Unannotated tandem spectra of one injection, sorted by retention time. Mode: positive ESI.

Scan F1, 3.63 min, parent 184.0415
95.062:7 105.074:8 111.022:5 123.062:6 123.078:7 138.036:13 143.957:6 156.138:45 157.141:9 159.966:6 166.032:57 184.042:100

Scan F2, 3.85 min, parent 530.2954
181.132:25 217.131:7 224.140:7 270.144:49 271.149:13 274.156:14 320.165:5 355.235:7 371.206:5 373.224:25 374.223:7 383.230:11 399.203:19 417.211:9 418.219:6 502.302:15 512.279:6 530.297:100

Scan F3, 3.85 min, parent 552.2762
152.079:7 235.006:5 318.908:5 391.250:5 393.189:8 395.196:7 421.183:100 422.185:45 423.186:11 483.715:8 507.490:5 526.981:8 531.972:6 549.276:8 549.764:12 550.277:5 550.331:6 552.278:100

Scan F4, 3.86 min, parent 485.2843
98.022:32 221.134:32 227.145:52 229.155:27 289.068:30 291.970:33 293.222:37 319.243:39 337.248:63 412.283:57 413.269:27 427.104:30 430.295:50 431.292:31 448.242:28 466.317:100 467.317:35 485.287:30

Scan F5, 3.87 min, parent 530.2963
120.081:11 173.093:7 181.133:24 217.133:13 244.166:8 245.127:9 270.146:60 271.147:15 274.154:10 355.235:9 371.205:13 373.222:32 374.222:16 383.224:14 399.204:24 417.211:9 502.299:24 530.296:100

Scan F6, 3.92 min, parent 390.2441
105.071:12 145.100:13 149.022:12 152.052:14 180.071:10 222.095:13 224.110:13 244.133:9 358.219:32 360.199:10 370.214:11 372.196:13 372.237:11 374.217:21 375.212:12 376.230:100 380.070:12 390.246:20

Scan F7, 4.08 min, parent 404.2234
99.027:12 131.088:13 133.099:12 141.037:11 152.050:14 153.067:12 161.040:12 194.102:12 195.108:11 224.109:10 356.202:21 357.212:11 370.218:14 371.216:12 388.228:72 389.234:15 390.245:27 404.225:100

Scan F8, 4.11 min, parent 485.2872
185.135:24 209.133:31 223.154:21 253.193:19 293.229:22 319.243:39 337.252:38 412.282:100 413.270:27 430.293:19 431.297:34 448.307:25 449.304:19 466.319:77 467.319:32 470.287:35 476.299:19 485.288:58

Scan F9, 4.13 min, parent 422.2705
105.068:17 145.102:15 152.052:22 194.064:15 232.078:48 356.166:37 358.218:73 359.226:19 372.235:14 374.176:17 376.232:56 377.232:25 388.191:21 404.259:100 405.265:17 406.209:40 407.204:17 422.272:51

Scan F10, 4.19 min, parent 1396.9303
174.915:4 337.258:3 412.286:60 413.286:17 430.293:47 431.294:19 433.307:5 448.307:56 449.309:19 450.307:4 466.316:100 467.319:40 468.326:8 931.626:61 932.628:50 933.629:19 934.631:9 1396.929:14

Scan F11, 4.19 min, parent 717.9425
158.081:10 337.249:26 412.285:60 413.290:13 414.279:14 430.291:30 431.296:18 448.303:38 449.317:9 466.315:65 467.316:27 485.293:13 488.292:14 504.263:100 505.265:49 506.270:11 522.276:14 717.947:20

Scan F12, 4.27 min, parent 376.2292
99.023:6 100.098:6 105.069:8 119.083:5 129.069:7 131.860:5 152.056:9 166.065:6 197.777:5 270.239:10 274.158:11 303.108:5 326.190:7 358.219:100 359.220:39 360.222:14 374.212:24 376.228:17

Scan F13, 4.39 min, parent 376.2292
115.046:1 119.086:2 129.067:2 131.083:2 143.084:2 144.094:2 152.052:3 166.067:3 270.244:4 274.164:5 275.162:3 300.183:2 326.193:7 358.220:100 359.223:18 360.219:8 374.217:5 376.231:10

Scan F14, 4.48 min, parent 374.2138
91.054:5 97.009:7 100.033:9 105.069:12 107.046:8 135.116:6 141.038:6 163.052:8 263.155:7 277.132:7 342.191:6 355.261:5 356.255:6 358.221:70 359.221:37 359.276:5 374.215:100

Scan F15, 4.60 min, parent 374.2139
61.934:8 111.031:8 114.035:10 131.084:21 142.024:8 152.050:11 166.068:12 167.095:8 168.088:8 181.080:8 284.157:8 292.092:8 315.688:8 327.078:8 339.246:8 342.185:27 344.176:12 374.215:100

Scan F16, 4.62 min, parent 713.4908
286.120:3 354.663:3 356.347:4 365.240:3 385.242:3 437.196:5 464.319:9 470.326:5 471.349:3 643.993:3 711.302:4 713.491:100

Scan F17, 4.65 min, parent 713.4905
162.038:4 179.076:3 235.140:4 280.140:4 361.220:5 365.224:4 372.090:4 423.215:3 437.653:5 464.320:4 464.404:4 465.323:3 517.360:2 597.658:4 711.478:4 713.493:100

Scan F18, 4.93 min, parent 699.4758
235.130:7 262.785:7 306.172:4 308.806:7 358.227:6 365.744:5 374.242:7 450.303:7 461.299:4 583.766:7 644.674:7 699.476:100

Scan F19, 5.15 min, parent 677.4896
222.183:10 222.224:8 236.161:7 250.180:100 251.181:26 349.247:8 350.245:6 363.264:67 364.263:16 589.431:23 590.438:25 592.457:10 625.764:5

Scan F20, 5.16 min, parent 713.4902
303.199:2 358.219:2 361.229:3 362.224:3 365.228:4 365.728:2 373.219:2 384.256:2 464.315:2 465.316:4 470.330:3 516.340:2 529.255:2 634.119:2 649.709:2 711.466:2 713.492:100

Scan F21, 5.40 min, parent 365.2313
100.110:4 224.165:6 238.129:4 243.881:5 254.114:6 261.147:5 267.109:4 273.157:5 288.183:4 297.199:5 306.974:5 319.167:9 320.675:5 334.697:5 342.712:6 342.860:5 343.227:11 365.233:100

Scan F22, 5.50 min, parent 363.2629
100.112:60 198.096:35 207.106:36 211.067:36 214.120:28 225.127:28 250.182:45 273.174:28 282.177:39 305.686:30 307.688:31 321.685:37 337.181:44 342.713:28 343.221:35 360.240:29 361.240:100 363.263:55

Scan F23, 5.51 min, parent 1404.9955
365.240:2 645.141:1 712.466:1 712.994:1 713.494:100 713.868:2 714.394:2 714.500:49 714.794:2 715.495:14 716.506:4 793.454:1

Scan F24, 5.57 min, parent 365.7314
109.028:10 273.174:13 282.176:15 312.705:10 314.172:6 316.207:8 322.178:8 327.193:9 329.197:7 333.723:9 336.179:8 337.182:17 342.168:11 342.714:8 346.830:10 351.256:10 363.236:6 365.732:100

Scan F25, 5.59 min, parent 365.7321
187.011:9 224.163:7 250.175:10 260.049:10 282.175:7 302.178:6 305.696:7 308.198:8 316.201:9 319.171:9 320.709:9 333.708:10 336.188:7 337.176:10 343.219:8 351.242:6 363.254:9 365.735:100

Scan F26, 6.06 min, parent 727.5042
361.494:8 367.180:6 380.656:8 727.509:100

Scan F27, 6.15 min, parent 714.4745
250.181:9 303.204:8 363.267:10 377.265:5 402.273:9 410.009:6 470.335:5 516.344:8 527.353:6 529.380:5 581.443:8 582.450:6 603.437:5 625.429:15 626.434:7 627.437:7 690.182:5 714.478:100

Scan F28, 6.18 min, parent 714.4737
239.137:5 251.193:7 272.158:6 280.320:5 385.235:4 402.268:6 465.296:3 471.336:7 512.368:5 516.341:7 581.437:5 603.446:3 615.808:5 625.427:14 626.437:14 692.236:5 714.474:100

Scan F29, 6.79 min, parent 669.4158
668.482:4 669.416:100

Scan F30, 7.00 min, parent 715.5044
244.064:5 364.176:6 464.328:4 573.124:5 713.445:6 715.507:100

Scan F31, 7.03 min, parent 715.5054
366.238:14 518.349:4 603.760:3 671.472:4 715.510:100

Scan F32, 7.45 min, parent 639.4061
215.089:7 287.137:4 297.244:8 330.160:6 347.038:8 491.260:7 494.240:7 553.305:8 639.405:100

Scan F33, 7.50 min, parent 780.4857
319.226:3 337.244:4 370.170:7 375.253:3 398.734:4 425.080:4 447.062:3 483.231:3 629.441:3 780.488:100

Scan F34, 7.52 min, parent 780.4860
313.151:2 370.164:1 371.180:1 405.316:2 431.049:1 483.255:2 484.259:2 485.046:1 490.332:1 493.235:1 600.156:2 780.488:100

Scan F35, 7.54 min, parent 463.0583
134.096:51 135.098:9 143.025:18 144.031:9 145.022:10 179.002:33 180.999:22 188.052:10 206.996:21 208.993:14 219.096:100 220.096:18 221.095:7 242.973:32 243.975:9 244.971:40 246.968:8 463.061:8

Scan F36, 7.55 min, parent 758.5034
100.111:11 111.116:5 121.101:5 134.096:12 139.112:22 171.138:50 172.144:6 219.112:5 260.106:4 266.210:5 291.170:15 298.237:100 299.239:26 447.060:5 483.043:6 629.425:64 630.429:37 631.437:9

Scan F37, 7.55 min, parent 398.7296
212.090:8 213.099:7 216.082:6 225.103:7 271.149:17 285.122:7 296.154:7 299.146:6 301.146:9 313.177:7 320.195:8 323.674:7 342.205:7 356.220:8 370.236:9 382.717:23 383.739:7 398.729:100

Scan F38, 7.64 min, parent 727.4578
192.121:6 373.753:6 483.033:8 641.346:7 724.505:4 727.458:100

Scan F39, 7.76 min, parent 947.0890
353.123:4 447.067:23 448.071:20 449.067:50 450.072:16 451.062:11 483.045:53 484.047:19 485.039:100 486.043:16 487.039:22 488.036:7 490.034:6 944.004:6

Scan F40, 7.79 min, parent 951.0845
188.000:6 206.995:7 353.131:6 417.037:6 447.067:54 448.067:15 449.065:67 450.068:42 451.062:36 452.067:20 483.042:28 484.048:21 485.039:100 486.044:29 487.037:75 487.151:7 488.045:19 489.035:16

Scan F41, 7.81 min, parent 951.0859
188.049:5 208.993:4 354.123:4 391.103:4 447.066:35 448.069:21 449.065:80 450.068:29 451.063:25 452.063:8 483.044:34 484.045:16 485.041:100 486.043:36 487.039:81 488.039:22 489.035:12 949.098:4

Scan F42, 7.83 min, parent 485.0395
121.065:7 133.090:7 134.100:7 179.003:7 188.054:11 206.994:5 253.139:7 291.229:6 359.208:11 360.213:5 427.085:5 447.067:100 448.068:24 449.063:67 450.063:14 451.062:8 483.043:27 485.040:46

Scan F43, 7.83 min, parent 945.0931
143.024:2 206.994:3 389.107:7 390.105:2 391.102:3 427.078:4 447.067:100 448.069:16 449.065:72 450.066:11 451.063:9 483.043:75 484.048:15 485.040:87 486.046:25 487.036:28 488.044:5 489.039:4

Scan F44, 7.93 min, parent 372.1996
121.063:45 192.086:34 201.080:58 219.072:56 227.132:100 316.208:39

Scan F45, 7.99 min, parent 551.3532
156.074:6 186.083:13 215.089:6 260.999:7 279.111:7 288.142:8 425.212:7 536.982:5 551.356:100

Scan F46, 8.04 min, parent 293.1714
175.115:5 181.047:10 253.126:4 291.166:6 291.228:3 293.173:100

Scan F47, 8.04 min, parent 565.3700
293.172:100 294.173:28 295.181:6 515.356:8 521.383:5 563.329:8 565.370:18

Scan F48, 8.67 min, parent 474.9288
132.975:58 134.971:20 149.025:10 166.018:13 168.012:11 182.013:14 183.998:100 185.998:26 189.022:9 201.995:28 255.950:54 257.949:57 258.950:12 259.943:20 286.992:12 288.992:12 472.931:12 474.929:42

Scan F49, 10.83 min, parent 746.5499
104.037:13 128.071:11 149.055:13 224.237:33 225.046:11 276.231:42 277.217:15 294.242:43 312.250:60 313.257:19 318.241:12 407.254:26 424.277:13 526.361:12 710.539:19 714.484:12 728.539:38 746.552:100

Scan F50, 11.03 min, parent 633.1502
422.256:9 459.225:10 463.200:7 485.235:8 499.210:14 503.239:12 514.230:8 531.235:7 543.270:7 549.277:14 559.270:100 560.274:28 587.267:26 588.253:8 619.286:44 629.545:7 631.446:8 633.151:11

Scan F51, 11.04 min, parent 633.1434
459.213:24 473.232:21 474.230:14 486.254:18 499.207:13 505.436:14 514.236:13 531.244:18 536.473:13 545.419:14 549.277:25 559.271:100 587.264:27 616.962:11 619.290:53 629.438:18 631.435:30 633.149:27

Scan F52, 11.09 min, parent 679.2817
203.116:29 244.142:23 279.084:12 361.156:32 372.180:23 446.128:14 469.267:60 470.267:45 505.240:12 506.247:13 541.220:31 542.221:13 543.215:33 544.220:18 579.197:25 677.286:100 677.422:43 679.282:85

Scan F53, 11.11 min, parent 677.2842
203.114:61 281.126:21 361.096:18 361.163:19 362.166:18 372.182:29 408.157:17 469.265:94 470.273:30 505.243:44 506.254:19 507.242:19 541.219:60 543.215:46 577.197:25 579.194:23 675.472:17 677.287:100

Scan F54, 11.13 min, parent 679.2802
203.115:38 244.139:16 361.158:17 372.173:24 469.265:55 470.263:32 471.264:17 505.243:47 541.217:44 542.223:21 543.217:41 544.219:22 577.199:17 579.190:57 617.398:18 677.288:95 677.423:34 679.280:100

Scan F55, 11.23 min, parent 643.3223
139.119:9 146.123:10 203.115:30 280.157:9 410.169:18 471.284:20 474.276:11 507.263:39 508.262:12 509.252:11 510.270:9 543.235:26 544.235:22 545.236:11 586.415:20 640.564:11 641.447:9 643.325:100

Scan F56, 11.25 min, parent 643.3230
203.116:22 204.122:7 280.156:9 374.195:7 399.146:10 410.168:12 471.281:20 507.260:46 508.262:18 509.261:15 510.258:7 543.235:43 544.246:9 545.234:19 546.237:12 579.344:9 586.395:8 643.326:100

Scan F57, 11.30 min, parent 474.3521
107.050:12 125.060:47 135.045:35 153.054:95 154.067:16 171.066:100 197.154:17 283.191:13 313.281:12 395.334:31 417.298:11 471.329:13 472.332:35 474.358:95

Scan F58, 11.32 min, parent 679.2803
203.115:27 281.123:10 408.156:17 410.154:17 446.131:13 505.242:72 506.247:19 507.245:30 541.219:29 543.220:28 544.227:10 577.192:48 578.200:19 579.199:16 580.196:16 581.187:11 677.287:65 679.283:100

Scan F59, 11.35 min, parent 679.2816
203.116:24 325.117:7 397.136:9 408.153:17 444.129:6 505.243:63 506.248:12 507.242:20 508.246:7 541.221:30 542.226:12 543.220:22 577.196:23 579.198:22 581.193:8 613.299:8 677.287:80 679.284:100

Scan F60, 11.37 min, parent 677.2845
203.115:42 204.116:6 397.138:9 408.157:24 409.158:7 505.245:71 506.249:24 507.243:34 541.221:48 542.223:17 543.218:29 544.222:6 577.198:23 578.204:8 579.196:18 580.200:8 613.303:6 677.288:100

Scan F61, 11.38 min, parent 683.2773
203.115:20 409.160:10 410.154:9 505.247:22 506.247:17 507.245:27 508.245:17 543.217:38 544.221:22 545.215:14 579.196:25 580.197:22 581.190:20 583.199:8 679.285:35 680.287:52 681.283:100 683.278:25

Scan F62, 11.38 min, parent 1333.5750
397.138:8 433.114:7 541.222:25 542.222:8 543.217:11 577.197:38 577.329:6 578.197:10 579.194:39 580.200:10 581.190:10 613.306:8 677.287:100 678.292:28 679.283:92 680.288:26 681.281:30 682.281:8

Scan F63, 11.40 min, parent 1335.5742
397.140:5 505.245:5 541.222:22 543.220:20 577.196:29 578.198:10 579.195:34 580.198:10 581.190:12 613.301:7 677.286:81 678.291:36 679.284:100 680.287:30 681.280:39 682.286:10 683.278:5 1335.577:5

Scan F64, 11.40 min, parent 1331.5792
433.115:7 435.118:7 541.221:30 542.224:6 543.214:14 577.198:33 578.201:12 579.196:36 581.189:7 613.300:8 615.304:6 641.310:5 677.288:100 678.289:32 679.283:94 680.286:34 681.277:22 682.285:10

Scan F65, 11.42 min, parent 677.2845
203.116:44 397.137:16 408.155:31 409.155:8 410.153:10 505.244:88 506.247:28 507.242:24 541.218:58 542.226:23 543.218:35 544.220:9 577.197:28 578.202:10 579.195:25 581.197:7 613.298:9 677.287:100

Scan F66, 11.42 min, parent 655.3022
140.968:16 153.128:15 159.117:25 165.024:18 195.092:15 231.071:57 233.069:25 235.207:34 249.080:100 251.077:47 253.217:53 285.058:68 287.053:57 289.053:21 357.078:30 359.073:36 429.097:17 431.096:19

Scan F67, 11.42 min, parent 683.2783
181.146:11 203.117:26 399.135:11 410.155:11 505.239:21 506.244:25 507.238:35 543.220:49 544.221:17 545.222:26 579.192:26 580.196:24 581.196:29 583.193:16 679.292:33 680.288:83 681.285:100 683.281:29

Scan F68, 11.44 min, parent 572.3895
159.125:5 175.111:7 202.124:16 220.124:7 230.121:5 248.128:21 266.138:11 288.122:12 317.176:13 318.170:5 400.247:14 401.261:8 460.264:9 483.349:5 512.367:7 513.383:7 569.302:8 572.390:100

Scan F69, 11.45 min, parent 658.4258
151.116:9 228.139:13 231.067:8 246.150:15 256.134:13 274.142:13 285.056:10 287.056:8 292.153:21 359.077:9 374.155:10 426.261:8 486.283:18 487.285:11 538.379:8 546.310:14 598.405:8 658.428:100

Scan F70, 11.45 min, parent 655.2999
149.131:33 201.124:31 219.135:35 228.136:74 246.147:70 249.081:34 251.077:28 252.090:27 253.216:52 274.146:65 292.154:100 426.264:33 486.282:73 487.286:40 538.384:57 546.296:26 598.403:75 599.408:32

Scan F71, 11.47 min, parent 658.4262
218.161:6 228.138:7 246.147:11 256.134:6 257.136:6 274.143:14 287.050:5 292.156:21 293.158:6 310.166:5 314.131:8 374.151:5 426.260:8 486.281:10 487.278:7 598.399:10 599.406:7 658.427:100

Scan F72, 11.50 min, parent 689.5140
146.125:7 235.205:6 335.229:6 486.358:4 506.474:6 685.556:5 686.439:6 686.500:4 687.471:19 689.515:100

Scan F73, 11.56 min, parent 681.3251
203.121:13 408.163:13 493.259:15 494.261:14 521.290:20 522.302:11 565.278:18 575.269:9 579.197:12 593.314:14 594.317:56 595.327:17 596.331:12 622.305:12 677.495:16 679.282:20 679.454:11 681.328:100

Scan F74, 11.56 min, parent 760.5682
103.051:13 121.064:9 211.104:9 248.235:11 252.235:10 259.094:10 269.106:9 318.304:11 486.358:14 535.317:14 594.501:10 647.446:16 648.451:20 695.416:11 742.550:11 757.493:22 758.502:10 760.574:100

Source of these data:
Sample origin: Cyanobacteria
Mass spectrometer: maXis
Preparation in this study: Crude extracts of field-collected cyanobacteria analysed by LC-MS/MS on a Bruker maXis instrument.
Run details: material: field-collected marine cyanobacteria crude extract; method: maXis LC-MS/MS
Title: Marine Cyanobacteria of Panamanian and Red Sea Origin
